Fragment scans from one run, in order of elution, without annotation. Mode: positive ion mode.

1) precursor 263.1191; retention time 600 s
69.033	999
91.056	288
93.071	306
95.085	274
97.027	310
105.071	587
107.086	278
119.084	491
123.077	459
133.066	496
147.080	653
151.075	253
171.118	266
199.110	349

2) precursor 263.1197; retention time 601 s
69.033	999
79.053	235
93.071	370
95.084	232
97.028	212
105.070	390
119.086	280
123.080	272
133.066	363
143.087	230
147.082	501
151.078	283
156.092	203
199.114	254

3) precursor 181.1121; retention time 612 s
79.053	386
81.072	135
91.055	355
93.070	560
95.083	171
105.068	145
107.085	999
119.085	121
121.065	149
121.100	351
125.062	204
135.117	410
139.076	140
163.113	129

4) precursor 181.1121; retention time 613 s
67.056	106
79.055	159
81.069	315
91.055	271
93.069	489
95.085	444
105.070	300
107.087	999
119.085	154
121.099	383
125.059	113
135.116	590
145.100	125
163.118	178

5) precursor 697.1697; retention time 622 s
177.055	999
178.059	160
261.110	37
279.122	270
280.115	61
341.138	34
440.334	32

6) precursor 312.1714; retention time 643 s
69.033	570
113.059	252
121.101	247
133.064	164
147.078	198
149.094	620
151.076	501
173.131	201
189.125	261
199.111	248
217.123	999
235.135	448
245.114	185
263.128	794

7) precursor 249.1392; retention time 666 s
79.053	141
83.048	999
91.054	55
93.072	150
94.088	52
95.086	58
105.082	63
107.082	71
121.102	62
128.056	64
131.081	72
135.126	74
145.096	120
147.082	114

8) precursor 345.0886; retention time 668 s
81.065	60
109.105	61
284.067	437
285.070	93
312.063	924
312.126	124
313.075	169
315.052	83
330.072	999
331.064	232
331.128	97
332.081	82

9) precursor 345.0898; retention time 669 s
148.048	68
284.074	325
285.075	94
311.741	60
312.063	880
313.069	126
315.039	152
329.058	65
330.072	999
331.077	230

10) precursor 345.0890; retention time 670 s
108.017	85
256.067	52
284.066	418
285.071	122
312.066	999
313.058	93
314.073	60
330.072	844
331.077	183
332.073	65

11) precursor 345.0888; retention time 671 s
178.115	65
284.068	396
284.134	86
285.071	90
312.060	992
313.074	155
314.107	62
315.043	56
330.071	999
331.077	183
333.124	51

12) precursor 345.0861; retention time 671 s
108.019	151
175.058	88
284.066	608
285.069	108
300.061	90
312.061	997
313.070	175
329.058	104
330.070	999
331.087	182
331.134	97
332.053	173

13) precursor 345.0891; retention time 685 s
269.052	136
284.067	267
285.065	102
287.051	307
295.066	191
297.061	108
301.070	114
311.061	301
312.060	999
313.064	173
315.045	140
329.065	344
330.072	354
331.081	102

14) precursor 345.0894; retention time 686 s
266.082	93
269.047	167
284.061	147
287.051	156
288.051	99
295.053	295
311.057	170
312.065	999
313.061	235
315.056	246
316.034	101
329.062	628
330.073	606
331.079	129

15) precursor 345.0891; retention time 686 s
269.042	197
272.032	98
284.068	243
287.057	442
288.060	143
294.040	116
295.057	336
311.055	487
312.063	999
313.061	316
315.045	218
329.068	635
330.073	808
331.070	123

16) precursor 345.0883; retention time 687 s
121.027	64
269.046	184
284.068	219
287.055	311
295.057	171
311.058	287
312.059	999
313.066	143
314.070	57
315.047	197
329.068	509
330.069	770
331.068	187
332.070	109

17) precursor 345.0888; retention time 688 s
254.060	101
267.068	60
269.045	165
284.068	149
287.054	291
295.062	253
300.056	76
311.056	307
312.064	999
313.067	271
315.051	188
329.065	645
330.072	704
331.069	183

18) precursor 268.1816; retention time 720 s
57.072	54
79.053	121
81.067	108
83.049	78
85.065	999
86.068	90
93.071	93
111.042	537
112.050	52
121.101	263
123.079	79
147.082	54
149.097	234
167.107	273

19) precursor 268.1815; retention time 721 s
67.053	42
79.054	61
81.075	44
85.063	999
86.071	48
93.070	140
107.087	58
111.043	410
112.046	74
121.101	165
125.058	69
149.095	252
167.105	344
177.091	39

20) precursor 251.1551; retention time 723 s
57.071	102
67.054	126
79.057	148
83.049	72
85.066	999
93.069	374
97.067	107
105.071	76
107.087	315
111.044	828
121.098	181
122.110	78
149.096	404
167.104	219

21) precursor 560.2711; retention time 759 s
121.067	70
201.093	60
216.107	54
217.188	59
243.105	74
245.115	61
261.113	124
262.112	107
263.127	536
264.134	222
265.132	60
279.125	999
280.124	183
295.111	63

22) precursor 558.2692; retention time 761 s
147.128	45
165.097	59
215.102	87
243.093	43
245.112	84
261.111	216
262.129	49
263.128	999
264.136	183
265.133	41
279.124	629
295.117	38
326.119	40
420.044	47

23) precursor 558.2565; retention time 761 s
83.055	37
111.041	40
125.084	36
181.098	32
199.121	34
243.103	80
261.113	199
263.128	999
264.132	124
264.196	32
265.151	35
279.121	453
280.128	57
295.120	34

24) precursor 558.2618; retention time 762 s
137.064	42
217.122	45
233.117	48
243.104	69
243.145	42
245.116	66
261.114	136
262.113	42
263.127	999
264.133	296
279.124	461
280.138	67
295.167	51
505.206	52

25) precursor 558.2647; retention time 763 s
85.090	39
97.027	37
217.120	50
243.106	72
261.117	87
263.128	999
264.127	193
279.125	381
280.119	50
280.159	42
350.313	34
467.123	34
523.227	74
541.248	36

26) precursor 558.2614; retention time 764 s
93.066	36
109.065	49
147.079	36
217.124	54
243.157	45
261.114	127
262.150	48
263.129	999
264.135	170
265.132	50
279.122	369
523.260	34
541.243	40

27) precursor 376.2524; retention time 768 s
209.130	412
218.124	390
218.185	320
261.186	285
292.202	994
293.188	802
302.188	999
303.186	368
358.260	399
359.253	232

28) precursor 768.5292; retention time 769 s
376.260	999
377.262	310
377.311	103
393.282	710
394.289	197
395.307	53

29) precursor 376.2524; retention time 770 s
105.068	48
208.145	57
209.135	279
210.110	81
218.135	62
275.176	131
292.204	538
293.191	476
294.192	100
302.188	999
303.184	132
320.208	43
358.248	176
359.255	62

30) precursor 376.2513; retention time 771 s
125.071	47
209.131	324
210.110	93
218.132	94
219.111	52
275.169	79
292.203	782
292.278	61
293.189	758
294.198	140
302.185	999
303.189	250
358.253	218
359.249	41

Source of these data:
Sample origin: Eremophila compacta
Instrument: micrOTOF-Q II
Material: leaf extract
Setting: eremean
Phylogenetic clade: h10
Study: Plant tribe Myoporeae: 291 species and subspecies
